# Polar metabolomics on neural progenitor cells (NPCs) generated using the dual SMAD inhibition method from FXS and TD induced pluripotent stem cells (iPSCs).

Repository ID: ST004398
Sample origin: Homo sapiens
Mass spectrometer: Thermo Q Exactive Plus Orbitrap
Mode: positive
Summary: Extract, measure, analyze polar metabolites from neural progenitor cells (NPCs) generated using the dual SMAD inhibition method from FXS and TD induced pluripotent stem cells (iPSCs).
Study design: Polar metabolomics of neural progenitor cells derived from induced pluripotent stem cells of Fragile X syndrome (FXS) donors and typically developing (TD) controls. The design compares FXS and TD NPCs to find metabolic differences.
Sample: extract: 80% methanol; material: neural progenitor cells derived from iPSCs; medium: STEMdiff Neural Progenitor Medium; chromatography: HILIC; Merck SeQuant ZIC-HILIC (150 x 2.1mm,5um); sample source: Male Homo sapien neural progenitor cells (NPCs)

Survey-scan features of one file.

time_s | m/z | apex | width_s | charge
269 | 271.319 | 6.8e4 | 18 | -
270 | 369.149 | 2.8e5 | 18 | -
270 | 221.712 | 1.8e5 | 16 | -
270 | 157.079 | 1.6e5 | 51 | -
270 | 220.162 | 1.4e5 | 16 | -
270 | 220.016 | 1.3e5 | 14 | -
270 | 345.077 | 9.7e4 | 17 | -
270 | 105.045 | 8.8e4 | 103 | -
270 | 112.095 | 8.7e4 | 11 | -
270 | 106.053 | 7.6e4 | 20 | -
270 | 137.046 | 7.0e4 | 11 | -
270 | 362.047 | 5.5e4 | 16 | -
272 | 210.134 | 1.7e5 | 18 | -
272 | 128.143 | 1.1e5 | 168 | -
272 | 76.040 | 1.1e5 | 95 | -
272 | 233.078 | 8.8e4 | 26 | -
272 | 160.116 | 8.7e4 | 20 | -
272 | 225.196 | 8.4e4 | 16 | -
272 | 158.118 | 8.3e4 | 60 | -
272 | 146.154 | 8.2e4 | 16 | -
273 | 220.100 | 2.6e5 | 24 | -
273 | 163.133 | 1.8e5 | 178 | -
273 | 220.081 | 1.8e5 | 13 | -
273 | 246.099 | 1.5e5 | 16 | -
273 | 223.125 | 1.1e5 | 18 | -
273 | 205.086 | 1.0e5 | 14 | -
273 | 176.143 | 6.7e4 | 14 | -
274 | 102.128 | 4.6e5 | 87 | -
274 | 220.151 | 2.7e5 | 6 | -
274 | 335.174 | 2.3e5 | 13 | -
274 | 237.090 | 2.1e5 | 18 | -
274 | 71.074 | 2.1e5 | 11 | -
274 | 227.085 | 1.7e5 | 21 | -
274 | 243.186 | 1.2e5 | 18 | -
274 | 112.076 | 1.0e5 | 148 | -
274 | 136.112 | 9.9e4 | 20 | -
274 | 162.102 | 9.5e4 | 16 | -
274 | 121.076 | 9.1e4 | 114 | -
274 | 105.111 | 8.7e4 | 23 | -
274 | 101.116 | 8.6e4 | 54 | -
274 | 190.050 | 7.5e4 | 50 | -
274 | 165.091 | 6.7e4 | 7 | -
274 | 141.138 | 6.3e4 | 11 | -
274 | 290.153 | 6.2e4 | 7 | -
274 | 321.131 | 5.4e4 | 7 | -
274 | 174.091 | 4.9e4 | 13 | -
276 | 264.081 | 3.4e5 | 20 | -
276 | 220.139 | 1.8e5 | 13 | -
276 | 215.139 | 1.3e5 | 21 | -
276 | 115.063 | 8.3e4 | 10 | -
276 | 448.290 | 7.6e4 | 50 | -
276 | 147.080 | 6.7e4 | 10 | -
276 | 133.076 | 6.4e4 | 34 | -
277 | 166.072 | 3.7e5 | 17 | -
277 | 172.133 | 1.9e5 | 189 | -
277 | 136.048 | 9.2e4 | 10 | -
277 | 283.114 | 8.8e4 | 18 | -
277 | 122.060 | 6.9e4 | 21 | -
279 | 136.087 | 3.6e5 | 92 | -
279 | 139.087 | 1.3e5 | 63 | -
279 | 157.097 | 8.0e4 | 46 | -
279 | 194.103 | 6.4e4 | 16 | -
279 | 148.112 | 6.3e4 | 17 | -
279 | 232.075 | 6.3e4 | 30 | -
280 | 194.118 | 3.3e5 | 187 | -
280 | 267.077 | 2.4e5 | 23 | -
280 | 176.029 | 1.4e5 | 21 | -
280 | 276.126 | 9.0e4 | 24 | -
280 | 258.169 | 8.9e4 | 13 | -
280 | 153.102 | 7.6e4 | 16 | -
280 | 735.572 | 7.3e4 | 31 | -
280 | 154.123 | 6.3e4 | 30 | -
281 | 164.082 | 1.2e5 | 162 | -
281 | 138.128 | 7.4e4 | 18 | -
281 | 187.144 | 5.7e4 | 9 | -
283 | 166.077 | 1.5e5 | 14 | -
283 | 326.146 | 1.4e5 | 17 | -
283 | 144.138 | 1.2e5 | 175 | -
283 | 177.113 | 1.1e5 | 118 | -
283 | 182.081 | 8.0e4 | 11 | -
283 | 115.050 | 7.3e4 | 24 | -
283 | 113.091 | 6.9e4 | 11 | -
283 | 377.229 | 6.5e4 | 20 | -
283 | 280.162 | 6.1e4 | 13 | -
283 | 153.066 | 6.1e4 | 14 | -
283 | 153.091 | 4.9e4 | 13 | -
283 | 172.146 | 4.8e4 | 11 | -
284 | 192.087 | 1.5e5 | 18 | -
284 | 255.145 | 8.9e4 | 21 | -
284 | 514.249 | 8.1e4 | 11 | -
284 | 215.103 | 6.5e4 | 27 | -
284 | 95.050 | 4.3e4 | 14 | -
286 | 200.092 | 2.3e5 | 23 | -
286 | 298.114 | 1.8e5 | 18 | -
286 | 387.271 | 1.7e5 | 16 | -
286 | 156.138 | 1.2e5 | 175 | -
286 | 155.118 | 1.2e5 | 77 | -
286 | 328.139 | 1.0e5 | 35 | -
286 | 156.065 | 1.0e5 | 20 | -
286 | 240.084 | 8.5e4 | 11 | -
286 | 136.076 | 7.8e4 | 51 | -
286 | 533.442 | 6.4e4 | 18 | -
287 | 144.081 | 6.2e5 | 14 | 1
287 | 131.049 | 4.9e5 | 16 | -
287 | 166.106 | 1.6e5 | 10 | -
287 | 166.064 | 1.4e5 | 18 | -
287 | 141.066 | 1.3e5 | 111 | -
287 | 166.100 | 8.6e4 | 9 | -
287 | 121.065 | 6.0e4 | 24 | -
287 | 198.112 | 5.6e4 | 24 | -
289 | 232.154 | 6.3e5 | 6 | -
289 | 170.081 | 5.2e5 | 6 | -
289 | 168.069 | 5.0e5 | 7 | -
289 | 137.082 | 4.6e5 | 28 | -
289 | 241.154 | 4.2e5 | 16 | -
289 | 194.085 | 3.1e5 | 21 | -
289 | 127.087 | 2.9e5 | 168 | -
289 | 102.067 | 2.6e5 | 7 | -
289 | 117.066 | 2.5e5 | 13 | -
289 | 184.073 | 2.4e5 | 7 | -
289 | 100.051 | 2.4e5 | 70 | -
289 | 84.056 | 1.9e5 | 46 | -
289 | 531.407 | 1.8e5 | 6 | -
289 | 100.040 | 1.8e5 | 78 | -
289 | 179.093 | 1.8e5 | 33 | -
289 | 75.056 | 1.8e5 | 13 | -
289 | 157.170 | 1.7e5 | 21 | -
289 | 155.093 | 1.6e5 | 9 | -
289 | 193.108 | 1.6e5 | 10 | -
289 | 145.097 | 1.4e5 | 172 | -
289 | 135.080 | 1.3e5 | 21 | -
289 | 153.077 | 1.3e5 | 114 | -
289 | 629.379 | 1.3e5 | 13 | -
289 | 141.077 | 1.3e5 | 9 | -
289 | 170.118 | 1.3e5 | 28 | -
289 | 142.061 | 1.3e5 | 67 | -
289 | 146.165 | 1.1e5 | 47 | -
289 | 118.123 | 1.1e5 | 54 | -
289 | 105.066 | 1.1e5 | 13 | -
289 | 179.126 | 1.1e5 | 38 | -
289 | 733.556 | 1.1e5 | 9 | -
289 | 85.040 | 1.0e5 | 54 | -
289 | 105.070 | 1.0e5 | 19 | -
289 | 300.201 | 1.0e5 | 17 | -
289 | 515.413 | 9.8e4 | 40 | -
289 | 191.093 | 9.6e4 | 48 | -
289 | 83.086 | 9.2e4 | 38 | -
289 | 168.065 | 8.8e4 | 26 | -
289 | 664.456 | 8.8e4 | 13 | -
289 | 127.050 | 8.8e4 | 47 | -
289 | 105.074 | 8.7e4 | 48 | -
289 | 285.094 | 8.5e4 | 38 | -
289 | 89.060 | 8.4e4 | 48 | -
289 | 111.044 | 8.1e4 | 9 | -
289 | 408.272 | 8.0e4 | 43 | -
289 | 187.108 | 7.9e4 | 47 | -
289 | 218.103 | 7.8e4 | 38 | -
289 | 124.051 | 7.8e4 | 14 | -
289 | 168.102 | 7.5e4 | 14 | -
289 | 338.341 | 7.4e4 | 27 | -
289 | 168.113 | 7.1e4 | 47 | -
289 | 130.123 | 7.0e4 | 27 | -
289 | 108.053 | 6.6e4 | 6 | -
289 | 187.097 | 6.6e4 | 36 | -
289 | 271.319 | 6.5e4 | 17 | -
290 | 149.060 | 5.3e5 | 17 | -
290 | 387.194 | 3.7e5 | 11 | 1
290 | 190.086 | 3.3e5 | 16 | -
290 | 91.055 | 3.2e5 | 20 | -
290 | 397.111 | 1.7e5 | 11 | -
290 | 261.121 | 1.4e5 | 47 | -
290 | 128.082 | 1.3e5 | 132 | -
290 | 226.024 | 1.1e5 | 17 | -
290 | 121.078 | 1.0e5 | 10 | -
290 | 169.122 | 5.3e4 | 11 | -
291 | 240.180 | 6.4e5 | 19 | -
291 | 250.051 | 5.0e5 | 30 | -
291 | 123.040 | 4.9e5 | 110 | -
291 | 104.058 | 2.4e5 | 13 | -
291 | 146.118 | 2.3e5 | 16 | -
291 | 207.113 | 2.3e5 | 14 | -
291 | 167.083 | 2.1e5 | 14 | -
291 | 117.102 | 2.1e5 | 188 | -
291 | 244.063 | 1.1e5 | 14 | -
291 | 235.080 | 1.0e5 | 36 | -
291 | 208.064 | 9.8e4 | 20 | -
291 | 192.102 | 8.8e4 | 30 | -
291 | 101.035 | 8.6e4 | 51 | -
291 | 284.294 | 7.7e4 | 47 | -
291 | 270.108 | 7.2e4 | 17 | -
291 | 141.139 | 6.8e4 | 30 | -
291 | 165.050 | 6.7e4 | 10 | -
291 | 175.119 | 6.3e4 | 44 | -
291 | 252.048 | 6.2e4 | 13 | -
291 | 167.132 | 5.9e4 | 10 | -
291 | 112.040 | 4.4e4 | 23 | -
293 | 107.049 | 5.4e5 | 21 | -
293 | 166.080 | 3.1e5 | 14 | -
293 | 250.042 | 1.7e5 | 21 | -
293 | 166.109 | 1.1e5 | 10 | -
